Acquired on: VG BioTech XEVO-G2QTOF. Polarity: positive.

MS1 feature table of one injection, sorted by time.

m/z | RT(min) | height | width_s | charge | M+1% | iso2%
132.531 | 10.74 | 1.2e2 | 2 | - | - | -
284.909 | 10.74 | 2.6e2 | 7 | - | - | -
110.019 | 10.74 | 2.3e2 | 1 | - | - | -
158.960 | 10.75 | 1.6e2 | 2 | - | - | -
156.989 | 10.75 | 1.5e2 | 5 | - | - | -
91.503 | 10.78 | 3.3e2 | 3 | - | - | -
188.959 | 10.78 | 1.5e2 | 2 | - | - | -
89.506 | 10.78 | 1.5e2 | 3 | - | - | -
284.263 | 10.78 | 1.3e2 | 3 | - | - | -
99.511 | 10.78 | 1.2e2 | 4 | - | - | -
163.038 | 10.78 | 2.0e2 | 7 | - | - | -
451.362 | 10.78 | 1.7e2 | 4 | - | - | -
171.149 | 10.78 | 1.5e2 | 5 | - | - | -
321.217 | 10.79 | 1.5e2 | 2 | - | - | -
268.275 | 10.79 | 1.5e2 | 1 | - | - | -
606.242 | 10.79 | 1.4e2 | 4 | - | - | -
147.932 | 10.79 | 1.3e2 | 4 | - | - | -
452.394 | 10.79 | 1.8e2 | 1 | - | - | -
468.387 | 10.79 | 1.4e2 | 2 | - | - | -
149.932 | 10.80 | 1.5e2 | 2 | - | - | -
512.414 | 10.80 | 1.4e2 | 1 | - | - | -
607.254 | 10.80 | 3.6e2 | 3 | - | - | -
226.179 | 10.80 | 1.4e2 | 1 | - | - | -
452.401 | 10.81 | 1.6e2 | 1 | - | - | -
407.328 | 10.81 | 2.0e2 | 2 | - | - | -
424.353 | 10.81 | 1.2e2 | 2 | - | - | -
401.269 | 10.82 | 1.3e2 | 3 | - | - | -
336.319 | 10.82 | 1.8e2 | 1 | - | - | -
149.929 | 10.83 | 2.2e2 | 2 | - | - | -
171.145 | 10.83 | 1.6e2 | 1 | - | - | -
451.357 | 10.83 | 1.5e2 | 3 | - | - | -
255.230 | 10.83 | 3.5e2 | 5 | - | - | -
279.238 | 10.83 | 1.8e2 | 2 | - | - | -
227.205 | 10.83 | 1.5e2 | 8 | - | - | -
438.386 | 10.83 | 1.3e2 | 3 | - | - | -
268.081 | 10.84 | 1.2e2 | 2 | - | - | -
363.314 | 10.85 | 2.1e2 | 3 | - | - | -
381.089 | 10.85 | 1.8e2 | 4 | - | - | -
357.238 | 10.85 | 1.4e2 | 3 | - | - | -
591.383 | 10.86 | 2.4e2 | 6 | - | - | -
85.078 | 10.86 | 2.0e2 | 1 | - | - | -
679.444 | 10.86 | 1.8e2 | 8 | - | - | -
607.243 | 10.86 | 1.6e2 | 1 | - | - | -
275.256 | 10.86 | 1.6e2 | 6 | - | - | -
381.078 | 10.86 | 2.6e2 | 4 | - | - | -
445.118 | 10.87 | 2.6e2 | 2 | - | - | -
147.925 | 10.87 | 2.3e2 | 3 | - | - | -
421.340 | 10.87 | 2.2e2 | 1 | - | - | -
597.454 | 10.87 | 1.8e2 | 3 | - | - | -
90.505 | 10.87 | 1.6e2 | 4 | - | - | -
259.204 | 10.87 | 1.3e2 | 2 | - | - | -
503.325 | 10.87 | 2.8e2 | 3 | - | - | -
241.215 | 10.87 | 2.2e2 | 4 | - | - | -
282.277 | 10.87 | 2.0e2 | 2 | - | - | -
182.958 | 10.87 | 1.7e2 | 6 | - | - | -
113.017 | 10.87 | 1.5e2 | 8 | - | - | -
510.420 | 10.87 | 1.3e2 | 2 | - | - | -
153.128 | 10.88 | 3.4e2 | 7 | - | - | -
263.232 | 10.88 | 2.1e2 | 6 | - | - | -
227.199 | 10.88 | 2.1e2 | 3 | - | - | -
635.404 | 10.88 | 1.9e2 | 9 | - | - | -
449.109 | 10.88 | 1.8e2 | 7 | - | - | -
102.128 | 10.88 | 1.6e2 | 3 | - | - | -
128.109 | 10.89 | 3.2e2 | 2 | - | - | -
263.237 | 10.89 | 3.0e2 | 6 | - | - | -
97.102 | 10.89 | 2.1e2 | 4 | - | - | -
338.337 | 10.89 | 2.0e2 | 3 | - | - | -
115.076 | 10.89 | 1.7e2 | 6 | - | - | -
151.146 | 10.89 | 1.3e2 | 6 | - | - | -
250.260 | 10.89 | 1.2e2 | 7 | - | - | -
723.462 | 10.89 | 2.5e2 | 4 | - | - | -
187.125 | 10.89 | 1.7e2 | 5 | - | - | -
321.226 | 10.89 | 1.5e2 | 9 | - | - | -
299.257 | 10.90 | 2.9e2 | 6 | - | - | -
422.387 | 10.90 | 2.6e2 | 5 | - | - | -
223.987 | 10.90 | 2.4e2 | 6 | - | - | -
504.339 | 10.90 | 1.8e2 | 4 | - | - | -
104.105 | 10.90 | 1.7e2 | 5 | - | - | -
223.991 | 10.91 | 2.9e2 | 8 | - | - | -
635.417 | 10.91 | 2.8e2 | 8 | - | - | -
466.408 | 10.91 | 2.8e2 | 6 | - | - | -
422.369 | 10.91 | 2.5e2 | 6 | - | - | -
378.331 | 10.91 | 2.3e2 | 6 | - | - | -
177.055 | 10.91 | 2.1e2 | 4 | - | - | -
109.101 | 10.91 | 2.0e2 | 9 | - | - | -
227.195 | 10.91 | 1.8e2 | 7 | - | - | -
123.116 | 10.91 | 1.8e2 | 5 | - | - | -
213.183 | 10.91 | 1.4e2 | 8 | - | - | -
169.085 | 10.91 | 1.4e2 | 6 | - | - | -
343.227 | 10.94 | 3.6e2 | 12 | - | - | -
421.358 | 10.94 | 3.1e2 | 7 | - | - | -
526.430 | 10.94 | 3.0e2 | 7 | 1 | 40 | -
399.256 | 10.94 | 2.9e2 | 6 | - | - | -
333.304 | 10.94 | 2.6e2 | 5 | - | - | -
213.187 | 10.94 | 2.0e2 | 7 | - | - | -
631.400 | 10.94 | 1.9e2 | 7 | - | - | -
251.184 | 10.94 | 1.9e2 | 5 | - | - | -
285.277 | 10.94 | 1.9e2 | 5 | - | - | -
417.273 | 10.94 | 1.8e2 | 4 | - | - | -
158.153 | 10.94 | 1.6e2 | 6 | - | - | -
197.116 | 10.94 | 1.6e2 | 4 | - | - | -
600.401 | 10.94 | 1.5e2 | 5 | - | - | -
221.154 | 10.94 | 1.4e2 | 5 | - | - | -
284.914 | 10.94 | 1.3e2 | 14 | - | - | -
482.406 | 10.95 | 3.9e2 | 9 | - | - | -
382.247 | 10.95 | 3.7e2 | 7 | - | - | -
317.212 | 10.95 | 3.2e2 | 8 | - | - | -
383.258 | 10.95 | 3.1e2 | 6 | - | - | -
591.394 | 10.95 | 2.9e2 | 9 | - | - | -
570.459 | 10.95 | 2.6e2 | 7 | - | - | -
465.380 | 10.95 | 2.6e2 | 6 | - | - | -
167.106 | 10.95 | 2.4e2 | 6 | - | - | -
291.193 | 10.95 | 2.4e2 | 8 | - | - | -
187.129 | 10.95 | 2.1e2 | 5 | - | - | -
711.365 | 10.95 | 1.8e2 | 5 | - | - | -
102.073 | 10.95 | 1.3e2 | 10 | - | - | -
265.250 | 10.96 | 3.3e2 | 11 | - | - | -
633.423 | 10.96 | 3.1e2 | 6 | - | - | -
163.112 | 10.96 | 2.7e2 | 9 | - | - | -
295.226 | 10.96 | 2.3e2 | 7 | - | - | -
125.059 | 10.96 | 1.9e2 | 7 | - | - | -
111.116 | 10.96 | 1.9e2 | 5 | - | - | -
199.171 | 10.96 | 1.8e2 | 13 | - | - | -
233.156 | 10.96 | 1.3e2 | 7 | - | - | -
321.213 | 10.97 | 2.1e2 | 6 | - | - | -
185.153 | 10.97 | 2.0e2 | 7 | - | - | -
195.123 | 10.97 | 1.9e2 | 7 | - | - | -
198.148 | 10.97 | 1.7e2 | 6 | - | - | -
309.226 | 10.97 | 1.7e2 | 8 | - | - | -
354.410 | 10.97 | 1.6e2 | 6 | - | - | -
399.246 | 10.97 | 1.2e2 | 8 | - | - | -
422.393 | 10.98 | 2.2e2 | 6 | - | - | -
137.132 | 10.98 | 2.0e2 | 9 | - | - | -
317.218 | 10.98 | 1.8e2 | 7 | - | - | -
616.431 | 10.98 | 1.7e2 | 8 | - | - | -
151.093 | 10.98 | 1.5e2 | 7 | - | - | -
195.118 | 10.98 | 1.5e2 | 9 | - | - | -
179.068 | 10.98 | 1.5e2 | 10 | - | - | -
391.279 | 10.99 | 2.6e2 | 9 | - | - | -
241.218 | 10.99 | 2.4e2 | 4 | - | - | -
316.196 | 10.99 | 2.2e2 | 3 | - | - | -
615.425 | 10.99 | 2.1e2 | 8 | - | - | -
341.216 | 10.99 | 1.7e2 | 6 | - | - | -
279.158 | 10.99 | 1.5e2 | 7 | - | - | -
153.125 | 11.00 | 3.0e2 | 7 | - | - | -
241.213 | 11.00 | 1.9e2 | 4 | - | - | -
460.312 | 11.00 | 1.8e2 | 7 | - | - | -
136.062 | 11.00 | 1.6e2 | 9 | - | - | -
251.190 | 11.00 | 1.3e2 | 6 | - | - | -
371.252 | 11.02 | 2.3e2 | 8 | - | - | -
103.955 | 11.02 | 1.8e2 | 23 | - | - | -
570.452 | 11.02 | 1.7e2 | 7 | - | - | -
511.263 | 11.02 | 1.4e2 | 6 | - | - | -
247.241 | 11.02 | 1.3e2 | 9 | - | - | -
611.293 | 11.02 | 1.2e2 | 7 | - | - | -
142.096 | 11.03 | 3.4e2 | 9 | - | - | -
282.249 | 11.03 | 3.3e2 | 4 | - | - | -
100.075 | 11.03 | 2.7e2 | 13 | - | - | -
112.088 | 11.03 | 2.1e2 | 5 | - | - | -
163.040 | 11.03 | 1.9e2 | 4 | - | - | -
158.117 | 11.03 | 1.8e2 | 8 | - | - | -
121.100 | 11.03 | 1.4e2 | 13 | - | - | -
170.095 | 11.03 | 1.4e2 | 14 | - | - | -
139.987 | 11.03 | 1.4e2 | 16 | - | - | -
268.080 | 11.04 | 2.0e2 | 13 | - | - | -
182.984 | 11.04 | 1.8e2 | 11 | - | - | -
249.256 | 11.04 | 1.8e2 | 10 | - | - | -
207.162 | 11.04 | 1.3e2 | 13 | - | - | -
611.312 | 11.07 | 3.5e2 | 6 | - | - | -
254.154 | 11.07 | 3.0e2 | 12 | - | - | -
251.184 | 11.07 | 2.3e2 | 7 | - | - | -
563.190 | 11.07 | 2.2e2 | 6 | - | - | -
158.114 | 11.07 | 1.7e2 | 8 | - | - | -
660.244 | 11.09 | 1.8e2 | 6 | - | - | -
353.214 | 11.09 | 1.2e2 | 17 | - | - | -
226.176 | 11.10 | 3.6e2 | 7 | - | - | -
100.078 | 11.10 | 2.2e2 | 16 | - | - | -
170.100 | 11.10 | 2.1e2 | 9 | - | - | -
241.251 | 11.10 | 1.2e2 | 8 | - | - | -
235.133 | 11.11 | 2.4e2 | 5 | - | - | -
265.255 | 11.11 | 2.4e2 | 8 | - | - | -
283.290 | 11.11 | 2.0e2 | 3 | - | - | -
354.413 | 11.11 | 2.0e2 | 6 | - | - | -
284.294 | 11.11 | 1.8e2 | 7 | - | - | -
913.593 | 11.11 | 1.5e2 | 4 | - | - | -
723.465 | 11.11 | 1.4e2 | 8 | - | - | -
533.346 | 11.11 | 1.4e2 | 4 | - | - | -
892.648 | 11.11 | 1.3e2 | 4 | - | - | -
914.582 | 11.13 | 1.8e2 | 6 | - | - | -
351.199 | 11.13 | 1.6e2 | 3 | - | - | -
397.166 | 11.14 | 3.4e2 | 5 | - | - | -
760.578 | 11.14 | 2.7e2 | 7 | - | - | -
848.634 | 11.14 | 1.6e2 | 6 | - | - | -
279.104 | 11.14 | 1.3e2 | 11 | - | - | -
737.474 | 11.15 | 3.4e2 | 5 | - | - | -
391.284 | 11.15 | 3.2e2 | 10 | - | - | -
392.281 | 11.15 | 2.5e2 | 5 | - | - | -
459.307 | 11.15 | 1.9e2 | 7 | - | - | -
427.377 | 11.15 | 1.6e2 | 12 | - | - | -
169.087 | 11.15 | 1.4e2 | 14 | - | - | -
563.265 | 11.15 | 1.2e2 | 8 | - | - | -
279.232 | 11.16 | 3.1e2 | 12 | - | - | -
207.158 | 11.16 | 2.4e2 | 23 | - | - | -
187.130 | 11.16 | 2.3e2 | 3 | - | - | -
694.445 | 11.16 | 1.9e2 | 6 | - | - | -
151.097 | 11.16 | 1.3e2 | 14 | - | - | -
281.295 | 11.16 | 1.2e2 | 5 | - | - | -
153.133 | 11.17 | 2.2e2 | 7 | - | - | -
293.207 | 11.17 | 2.1e2 | 10 | - | - | -
186.980 | 11.17 | 1.5e2 | 7 | - | - | -
540.437 | 11.20 | 4.0e2 | 6 | - | - | -
354.410 | 11.20 | 2.8e2 | 5 | - | - | -
628.495 | 11.20 | 2.5e2 | 6 | - | - | -
158.156 | 11.20 | 1.2e2 | 12 | - | - | -
299.197 | 11.22 | 3.1e2 | 10 | - | - | -
584.480 | 11.22 | 2.4e2 | 5 | - | - | -
540.455 | 11.22 | 2.4e2 | 4 | - | - | -
649.438 | 11.22 | 2.3e2 | 6 | - | - | -
385.272 | 11.23 | 3.7e2 | 7 | - | - | -
599.414 | 11.23 | 2.8e2 | 8 | - | - | -
351.196 | 11.23 | 1.9e2 | 5 | - | - | -
153.127 | 11.23 | 1.8e2 | 6 | - | - | -
391.349 | 11.23 | 1.8e2 | 5 | - | - | -
129.110 | 11.23 | 1.3e2 | 11 | - | - | -
429.301 | 11.24 | 3.8e2 | 3 | - | - | -
181.120 | 11.24 | 2.4e2 | 6 | - | - | -
381.160 | 11.24 | 1.4e2 | 8 | - | - | -
170.096 | 11.25 | 2.1e2 | 10 | - | - | -
198.148 | 11.25 | 2.1e2 | 6 | - | - | -
136.021 | 11.25 | 1.7e2 | 23 | - | - | -
354.414 | 11.25 | 1.5e2 | 7 | - | - | -
70.065 | 11.25 | 1.4e2 | 4 | - | - | -
124.089 | 11.27 | 3.5e2 | 7 | - | - | -
184.984 | 11.27 | 2.8e2 | 12 | - | - | -
130.123 | 11.27 | 1.2e2 | 7 | - | - | -
339.355 | 11.28 | 3.9e2 | 6 | - | - | -
271.271 | 11.28 | 3.2e2 | 6 | - | - | -
295.229 | 11.28 | 2.3e2 | 16 | - | - | -
383.181 | 11.28 | 1.8e2 | 9 | - | - | -
275.128 | 11.28 | 1.5e2 | 14 | - | - | -
254.157 | 11.29 | 3.4e2 | 3 | - | - | -
189.961 | 11.29 | 2.0e2 | 7 | - | - | -
169.082 | 11.29 | 1.8e2 | 10 | - | - | -
297.238 | 11.29 | 1.8e2 | 11 | - | - | -
191.958 | 11.29 | 1.5e2 | 6 | - | - | -
181.124 | 11.30 | 2.4e2 | 5 | - | - | -
236.150 | 11.30 | 2.0e2 | 6 | - | - | -
234.961 | 11.30 | 1.3e2 | 7 | - | - | -
153.137 | 11.31 | 3.8e2 | 10 | - | - | -
565.136 | 11.31 | 2.3e2 | 5 | - | - | -
114.090 | 11.31 | 1.2e2 | 5 | - | - | -
236.140 | 11.34 | 3.5e2 | 7 | - | - | -
235.179 | 11.34 | 3.5e2 | 26 | - | - | -
351.192 | 11.34 | 2.4e2 | 13 | - | - | -
415.183 | 11.34 | 2.3e2 | 6 | - | - | -
337.212 | 11.34 | 1.5e2 | 6 | - | - | -
140.106 | 11.34 | 1.2e2 | 9 | - | - | -
112.087 | 11.35 | 3.7e2 | 11 | - | - | -
367.183 | 11.35 | 3.1e2 | 7 | - | - | -
365.165 | 11.35 | 2.8e2 | 7 | - | - | -
187.126 | 11.35 | 2.6e2 | 19 | - | - | -
200.165 | 11.35 | 2.5e2 | 23 | - | - | -
236.961 | 11.35 | 2.2e2 | 18 | - | - | -
231.101 | 11.35 | 1.4e2 | 8 | - | - | -
565.153 | 11.36 | 3.6e2 | 6 | - | - | -
347.183 | 11.36 | 1.3e2 | 6 | - | - | -
401.199 | 11.37 | 1.4e2 | 6 | - | - | -
633.114 | 11.38 | 1.5e2 | 4 | - | - | -
479.310 | 11.38 | 1.2e2 | 8 | - | - | -
639.283 | 11.39 | 3.2e2 | 4 | - | - | -
651.280 | 11.39 | 2.5e2 | 3 | - | - | -
226.182 | 11.39 | 2.3e2 | 6 | - | - | -
622.281 | 11.39 | 1.7e2 | 3 | - | - | -
251.182 | 11.39 | 1.3e2 | 15 | - | - | -
226.174 | 11.40 | 3.6e2 | 4 | - | - | -
284.330 | 11.40 | 1.5e2 | 6 | - | - | -
422.309 | 11.42 | 3.0e2 | 6 | - | - | -
610.177 | 11.42 | 2.6e2 | 6 | - | - | -
102.074 | 11.42 | 1.4e2 | 13 | - | - | -
339.342 | 11.42 | 1.4e2 | 3 | - | - | -
565.144 | 11.43 | 2.1e2 | 9 | - | - | -
284.288 | 11.44 | 3.4e2 | 6 | - | - | -
254.160 | 11.44 | 2.4e2 | 8 | - | - | -
207.160 | 11.44 | 1.5e2 | 7 | - | - | -
365.173 | 11.47 | 3.2e2 | 9 | - | - | -
526.231 | 11.47 | 1.8e2 | 7 | - | - | -
986.634 | 11.49 | 3.1e2 | 6 | - | - | -
279.165 | 11.49 | 2.9e2 | 7 | - | - | -
335.204 | 11.49 | 2.6e2 | 8 | - | - | -
1029.655 | 11.49 | 2.1e2 | 6 | - | - | -
535.315 | 11.49 | 1.9e2 | 7 | - | - | -
275.124 | 11.49 | 1.7e2 | 14 | - | - | -
987.655 | 11.49 | 1.6e2 | 10 | - | - | -
136.019 | 11.49 | 1.4e2 | 7 | - | - | -
920.707 | 11.49 | 1.2e2 | 4 | - | - | -
523.854 | 11.50 | 3.6e2 | 7 | 2 | 38 | -
111.020 | 11.50 | 3.2e2 | 10 | - | - | -
279.094 | 11.50 | 2.5e2 | 10 | - | - | -
233.077 | 11.50 | 1.9e2 | 11 | - | - | -
501.832 | 11.51 | 3.3e2 | 8 | - | - | -
1029.671 | 11.51 | 1.8e2 | 11 | - | - | -
898.585 | 11.53 | 3.1e2 | 6 | - | - | -
523.850 | 11.53 | 2.6e2 | 10 | 2 | 52 | -
381.166 | 11.53 | 1.6e2 | 3 | - | - | -
198.150 | 11.53 | 1.3e2 | 8 | - | - | -
656.528 | 11.54 | 3.2e2 | 7 | - | - | -
678.454 | 11.54 | 2.9e2 | 8 | - | - | -
788.614 | 11.54 | 2.3e2 | 7 | - | - | -
767.500 | 11.54 | 2.3e2 | 9 | - | - | -
679.474 | 11.54 | 2.0e2 | 8 | - | - | -
367.195 | 11.54 | 1.7e2 | 13 | - | - | -
365.153 | 11.54 | 1.5e2 | 10 | - | - | -
722.478 | 11.55 | 3.7e2 | 6 | - | - | -
104.109 | 11.55 | 3.6e2 | 8 | - | - | -
744.580 | 11.55 | 2.8e2 | 8 | 1 | 35 | -
254.157 | 11.55 | 2.1e2 | 8 | - | - | -
855.546 | 11.55 | 1.8e2 | 6 | - | - | -
587.394 | 11.55 | 1.3e2 | 7 | - | - | -
631.430 | 11.55 | 1.2e2 | 3 | - | - | -
723.497 | 11.57 | 2.8e2 | 6 | - | - | -
354.406 | 11.57 | 2.7e2 | 10 | - | - | -
586.442 | 11.57 | 1.3e2 | 6 | - | - | -
552.493 | 11.57 | 1.2e2 | 6 | - | - | -
124.084 | 11.60 | 3.6e2 | 6 | - | - | -
226.179 | 11.60 | 3.0e2 | 6 | - | - | -
524.453 | 11.60 | 2.5e2 | 6 | - | - | -
720.383 | 11.60 | 2.4e2 | 4 | - | - | -
759.388 | 11.60 | 2.0e2 | 5 | - | - | -
234.959 | 11.60 | 1.6e2 | 5 | - | - | -
102.092 | 11.60 | 1.3e2 | 20 | - | - | -
189.961 | 11.60 | 1.2e2 | 9 | - | - | -
546.374 | 11.61 | 2.3e2 | 7 | - | - | -
464.435 | 11.61 | 2.1e2 | 5 | - | - | -
480.428 | 11.61 | 1.6e2 | 9 | - | - | -
207.157 | 11.61 | 1.5e2 | 10 | - | - | -
413.179 | 11.61 | 1.3e2 | 7 | - | - | -
350.179 | 11.61 | 1.2e2 | 4 | - | - | -
413.292 | 11.62 | 2.4e2 | 4 | - | - | -
142.094 | 11.63 | 1.8e2 | 4 | - | - | -
338.335 | 11.63 | 1.8e2 | 4 | - | - | -
236.140 | 11.64 | 2.8e2 | 13 | - | - | -
490.790 | 11.64 | 2.6e2 | 3 | - | - | -
251.185 | 11.65 | 1.9e2 | 3 | - | - | -
590.408 | 11.65 | 1.3e2 | 11 | - | - | -
112.085 | 11.66 | 2.7e2 | 7 | - | - | -
231.098 | 11.66 | 2.4e2 | 4 | - | - | -
347.180 | 11.66 | 2.0e2 | 5 | - | - | -
136.021 | 11.66 | 1.9e2 | 4 | - | - | -
202.183 | 11.66 | 1.6e2 | 8 | - | - | -
202.173 | 11.66 | 1.6e2 | 4 | - | - | -
411.158 | 11.66 | 1.2e2 | 4 | - | - | -
501.352 | 11.67 | 2.9e2 | 6 | - | - | -
415.191 | 11.67 | 1.3e2 | 4 | - | - | -
365.177 | 11.68 | 3.6e2 | 12 | - | - | -
381.164 | 11.68 | 2.6e2 | 10 | - | - | -
507.215 | 11.68 | 1.9e2 | 5 | - | - | -
233.081 | 11.68 | 1.9e2 | 7 | - | - | -
352.192 | 11.68 | 1.4e2 | 4 | - | - | -
369.200 | 11.68 | 2.3e2 | 14 | - | - | -
189.960 | 11.68 | 1.6e2 | 8 | - | - | -
143.126 | 11.68 | 1.5e2 | 9 | - | - | -
200.127 | 11.68 | 1.4e2 | 10 | - | - | -
397.168 | 11.68 | 1.2e2 | 6 | - | - | -
365.169 | 11.69 | 3.2e2 | 6 | - | - | -
226.183 | 11.69 | 3.1e2 | 8 | - | - | -
235.183 | 11.69 | 2.2e2 | 14 | - | - | -
100.075 | 11.69 | 1.9e2 | 23 | - | - | -
182.192 | 11.69 | 1.8e2 | 14 | - | - | -
490.283 | 11.69 | 1.5e2 | 8 | - | - | -
409.188 | 11.69 | 1.3e2 | 4 | - | - | -
385.189 | 11.69 | 1.3e2 | 8 | - | - | -
391.282 | 11.70 | 2.4e2 | 4 | - | - | -
354.413 | 11.70 | 2.2e2 | 9 | - | - | -
100.079 | 11.70 | 1.4e2 | 6 | - | - | -
351.194 | 11.71 | 3.8e2 | 11 | - | - | -
363.153 | 11.71 | 2.3e2 | 5 | - | - | -
337.217 | 11.71 | 2.2e2 | 6 | - | - | -
399.196 | 11.71 | 2.1e2 | 3 | - | - | -
353.218 | 11.71 | 1.6e2 | 10 | - | - | -
139.913 | 11.71 | 1.6e2 | 13 | - | - | -
809.556 | 11.71 | 1.3e2 | 6 | - | - | -
236.959 | 11.74 | 1.6e2 | 9 | - | - | -
199.180 | 11.74 | 1.4e2 | 5 | - | - | -
170.096 | 11.75 | 2.7e2 | 4 | - | - | -
638.413 | 11.75 | 1.4e2 | 6 | - | - | -
353.207 | 11.76 | 3.1e2 | 10 | - | - | -
637.420 | 11.76 | 2.2e2 | 7 | - | - | -
526.236 | 11.76 | 2.1e2 | 5 | - | - | -
415.177 | 11.76 | 1.9e2 | 6 | - | - | -
367.184 | 11.77 | 4.0e2 | 23 | - | - | -
158.121 | 11.77 | 3.1e2 | 7 | - | - | -
375.214 | 11.77 | 1.5e2 | 2 | - | - | -
383.181 | 11.77 | 1.4e2 | 4 | - | - | -
565.162 | 11.77 | 1.2e2 | 7 | - | - | -
231.101 | 11.79 | 2.5e2 | 5 | - | - | -
788.480 | 11.79 | 2.4e2 | 4 | - | - | -
275.132 | 11.79 | 1.2e2 | 8 | - | - | -
787.487 | 11.80 | 3.6e2 | 2 | - | - | -
187.126 | 11.80 | 2.7e2 | 13 | - | - | -
353.200 | 11.80 | 2.7e2 | 15 | - | - | -
